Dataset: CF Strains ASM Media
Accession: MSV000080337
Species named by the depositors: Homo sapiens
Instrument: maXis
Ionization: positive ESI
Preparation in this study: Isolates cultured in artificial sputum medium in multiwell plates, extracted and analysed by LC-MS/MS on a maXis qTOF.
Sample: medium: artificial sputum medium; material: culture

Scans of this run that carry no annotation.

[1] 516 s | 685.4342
n	Mass	height
1	101.066	0.116
2	164.009	0.230
3	215.131	0.110
4	237.218	0.114
5	243.216	0.118
6	297.877	0.132
7	353.122	0.161
8	409.303	0.246
9	409.344	0.108
10	497.288	0.114
11	547.471	0.429
12	548.482	0.144
13	608.427	0.114
14	685.438	1.000

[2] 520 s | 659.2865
n	Mass	height
1	282.284	0.061
2	289.009	0.063
3	332.883	0.073
4	393.343	0.062
5	400.340	0.072
6	488.288	0.062
7	495.266	0.140
8	551.335	0.091
9	583.244	0.079
10	607.448	0.067
11	627.044	0.058
12	638.292	0.063
13	639.315	0.078
14	659.287	1.000

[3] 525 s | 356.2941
n	Mass	height
1	91.051	0.062
2	99.067	0.081
3	103.940	0.072
4	159.067	0.148
5	160.074	0.077
6	172.073	0.133
7	173.080	0.062
8	184.070	0.062
9	185.088	0.066
10	199.009	0.066
11	240.236	0.084
12	268.284	0.083
13	299.154	0.071
14	356.294	1.000

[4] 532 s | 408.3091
n	Mass	height
1	103.054	0.404
2	108.041	0.397
3	124.997	1.000
4	129.090	0.523
5	165.056	0.450
6	171.102	0.358
7	177.090	0.397
8	182.085	0.695
9	184.072	0.682
10	195.100	0.424
11	196.128	0.437
12	197.106	0.351
13	236.241	0.384
14	264.269	0.689

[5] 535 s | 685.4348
n	Mass	height
1	98.919	0.048
2	137.133	0.042
3	237.214	0.038
4	280.280	0.044
5	286.238	0.042
6	355.108	0.037
7	391.248	0.038
8	457.271	0.041
9	459.284	0.040
10	547.470	0.152
11	548.476	0.042
12	655.667	0.036
13	675.410	0.036
14	685.437	1.000

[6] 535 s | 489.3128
n	Mass	height
1	126.101	0.170
2	135.080	0.170
3	139.022	0.131
4	181.054	0.129
5	181.115	0.195
6	199.104	0.138
7	287.154	0.154
8	313.280	0.147
9	369.341	0.134
10	429.287	0.213
11	430.290	0.211
12	464.522	0.131
13	481.098	0.172
14	489.312	1.000

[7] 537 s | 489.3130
n	Mass	height
1	116.008	0.172
2	120.044	0.148
3	120.081	0.156
4	146.975	0.191
5	181.086	0.172
6	203.082	0.148
7	211.108	0.146
8	250.021	0.158
9	261.149	0.165
10	265.229	0.189
11	314.111	0.172
12	429.020	0.146
13	429.287	0.249
14	489.313	1.000

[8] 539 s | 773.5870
n	Mass	height
1	87.043	0.122
2	95.082	0.215
3	104.124	0.123
4	109.103	0.140
5	111.066	0.136
6	123.115	0.125
7	141.126	0.138
8	145.090	0.150
9	184.072	1.000
10	206.944	0.129
11	219.173	0.185
12	247.112	0.140
13	348.286	0.129
14	773.595	0.389

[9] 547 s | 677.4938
n	Mass	height
1	146.112	0.150
2	175.130	0.202
3	204.153	0.216
4	226.162	0.138
5	227.176	0.156
6	233.172	0.319
7	305.241	0.152
8	395.277	0.451
9	395.325	0.146
10	396.281	0.136
11	411.995	0.128
12	607.391	0.275
13	663.456	1.000
14	664.455	0.198

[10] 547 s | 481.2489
n	Mass	height
1	140.114	0.108
2	169.072	0.086
3	207.004	0.086
4	237.116	0.087
5	270.931	0.108
6	275.258	0.089
7	291.073	0.092
8	320.232	0.090
9	358.319	0.116
10	425.177	0.268
11	441.299	0.402
12	479.312	0.086
13	479.530	0.087
14	481.248	1.000

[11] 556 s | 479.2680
n	Mass	height
1	206.130	0.118
2	208.193	0.223
3	215.040	0.185
4	217.100	0.142
5	271.101	0.142
6	277.220	0.134
7	285.919	0.137
8	296.951	0.121
9	313.171	0.142
10	347.163	0.137
11	417.171	0.169
12	453.352	0.132
13	477.401	0.175
14	479.270	1.000

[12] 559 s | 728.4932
n	Mass	height
1	117.090	0.245
2	175.132	0.333
3	184.072	1.000
4	185.081	0.238
5	186.122	0.243
6	244.169	0.199
7	389.253	0.199
8	591.531	0.796
9	627.535	0.214
10	685.434	0.563
11	686.439	0.379
12	687.435	0.204
13	725.497	0.177
14	728.498	0.342

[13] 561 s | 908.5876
n	Mass	height
1	66.076	0.119
2	117.089	0.166
3	162.076	0.406
4	205.109	0.117
5	277.213	0.140
6	334.094	0.123
7	466.267	0.123
8	495.261	0.123
9	575.504	1.000
10	575.597	0.121
11	576.505	0.536
12	577.518	0.177
13	740.577	0.123
14	793.571	0.123

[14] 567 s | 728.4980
n	Mass	height
1	117.090	0.170
2	184.073	0.866
3	186.127	0.298
4	200.118	0.154
5	233.171	0.183
6	591.536	1.000
7	592.537	0.280
8	628.521	0.157
9	685.431	0.557
10	686.440	0.481
11	687.443	0.168
12	725.503	0.248
13	726.512	0.148
14	728.496	0.257

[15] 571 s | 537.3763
n	Mass	height
1	101.060	0.299
2	138.063	0.387
3	194.123	0.381
4	212.126	0.309
5	227.125	0.299
6	251.043	0.366
7	264.269	0.464
8	281.291	0.443
9	282.281	0.907
10	283.281	0.402
11	299.308	0.505
12	356.162	0.340
13	367.241	1.000
14	497.272	0.320

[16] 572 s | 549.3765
n	Mass	height
1	127.074	0.122
2	175.070	0.120
3	219.147	0.133
4	237.146	0.169
5	252.269	0.333
6	264.268	1.000
7	264.314	0.145
8	282.278	0.213
9	335.222	0.183
10	379.245	0.345
11	380.249	0.189
12	407.279	0.241
13	411.383	0.137
14	549.375	0.841

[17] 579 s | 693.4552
n	Mass	height
1	189.123	0.134
2	258.196	0.113
3	293.210	0.134
4	296.123	0.121
5	302.319	0.113
6	339.293	0.209
7	367.317	0.198
8	437.217	0.222
9	483.370	0.111
10	505.344	0.271
11	507.319	0.121
12	691.515	0.848
13	691.619	0.115
14	693.456	1.000

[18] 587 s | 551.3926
n	Mass	height
1	193.117	0.049
2	211.131	0.086
3	264.268	0.151
4	265.272	0.067
5	280.262	0.072
6	282.277	0.076
7	335.219	0.088
8	353.223	0.084
9	363.250	0.293
10	381.260	0.671
11	382.262	0.234
12	383.263	0.074
13	409.296	0.072
14	551.393	1.000

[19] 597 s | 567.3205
n	Mass	height
1	163.154	0.103
2	281.291	0.104
3	282.280	0.145
4	289.104	0.078
5	299.302	0.104
6	309.332	0.118
7	310.308	0.206
8	394.399	0.071
9	425.392	0.084
10	540.580	0.064
11	565.345	0.201
12	565.467	0.108
13	565.604	0.085
14	567.321	1.000

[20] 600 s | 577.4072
n	Mass	height
1	129.054	0.078
2	136.120	0.077
3	237.149	0.084
4	299.323	0.074
5	307.108	0.073
6	312.313	0.074
7	313.278	0.076
8	363.248	0.283
9	364.251	0.106
10	407.276	0.581
11	408.285	0.149
12	409.289	0.082
13	478.842	0.077
14	577.410	1.000

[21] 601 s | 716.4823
n	Mass	height
1	87.042	0.504
2	108.095	0.239
3	117.091	0.467
4	157.120	0.377
5	184.072	0.562
6	200.122	0.891
7	203.127	0.579
8	233.170	0.392
9	261.171	0.245
10	263.174	0.245
11	574.488	0.349
12	576.508	0.323
13	577.511	1.000
14	647.382	0.268

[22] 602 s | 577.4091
n	Mass	height
1	237.148	0.106
2	238.161	0.046
3	276.232	0.041
4	363.250	0.332
5	364.254	0.151
6	390.263	0.052
7	407.277	0.660
8	408.279	0.151
9	409.282	0.057
10	535.332	0.048
11	574.503	0.039
12	575.393	0.050
13	575.506	0.047
14	577.407	1.000

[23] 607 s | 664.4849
n	Mass	height
1	135.115	0.238
2	211.205	0.194
3	264.266	0.844
4	265.272	0.206
5	282.281	0.208
6	495.266	0.426
7	523.360	0.197
8	523.471	1.000
9	524.473	0.405
10	551.326	0.773
11	552.330	0.227
12	607.392	0.998
13	608.398	0.281
14	662.461	0.227

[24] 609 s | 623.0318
n	Mass	height
1	252.266	0.149
2	264.267	0.359
3	291.941	0.166
4	331.953	0.162
5	351.958	0.194
6	393.970	0.198
7	413.973	0.149
8	415.967	0.214
9	475.999	0.149
10	477.987	0.395
11	540.007	0.960
12	558.015	0.349
13	620.373	0.150
14	623.033	1.000

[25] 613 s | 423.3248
n	Mass	height
1	86.093	0.079
2	137.130	0.075
3	138.093	0.075
4	183.098	0.075
5	184.991	0.083
6	291.163	0.075
7	311.306	0.074
8	340.173	0.078
9	346.293	0.091
10	365.105	0.077
11	370.296	0.090
12	407.293	0.119
13	408.298	0.074
14	423.325	1.000

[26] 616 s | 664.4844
n	Mass	height
1	157.123	0.320
2	252.271	0.190
3	264.266	0.528
4	265.264	0.291
5	282.315	0.303
6	311.300	0.179
7	495.262	0.264
8	523.468	1.000
9	523.539	0.227
10	524.475	0.377
11	525.470	0.179
12	551.330	0.315
13	607.394	0.198
14	608.398	0.210

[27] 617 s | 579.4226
n	Mass	height
1	47.024	0.110
2	131.035	0.101
3	168.146	0.100
4	211.132	0.111
5	239.159	0.148
6	264.270	0.120
7	363.254	0.171
8	364.249	0.150
9	379.170	0.095
10	381.263	0.214
11	391.284	0.235
12	409.290	0.500
13	410.293	0.148
14	579.427	1.000

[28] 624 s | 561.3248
n	Mass	height
1	207.124	0.072
2	281.296	0.176
3	282.277	1.000
4	299.304	0.088
5	307.106	0.088
6	309.324	0.137
7	310.311	0.622
8	327.337	0.246
9	363.171	0.088
10	515.320	0.073
11	559.081	0.062
12	559.382	0.137
13	559.520	0.533
14	561.320	0.197

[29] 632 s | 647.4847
n	Mass	height
1	206.061	0.142
2	262.254	0.150
3	264.269	0.638
4	265.273	0.237
5	282.277	0.165
6	313.271	0.204
7	335.216	0.243
8	349.229	0.138
9	391.238	0.259
10	587.542	0.245
11	644.625	0.158
12	645.454	0.220
13	645.497	0.140
14	647.486	1.000

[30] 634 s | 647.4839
n	Mass	height
1	82.063	0.167
2	197.084	0.154
3	252.260	0.228
4	264.268	0.473
5	265.273	0.197
6	282.277	0.193
7	313.276	0.200
8	335.218	0.169
9	391.239	0.241
10	623.430	0.154
11	645.359	0.195
12	645.391	0.193
13	645.465	0.230
14	647.480	1.000
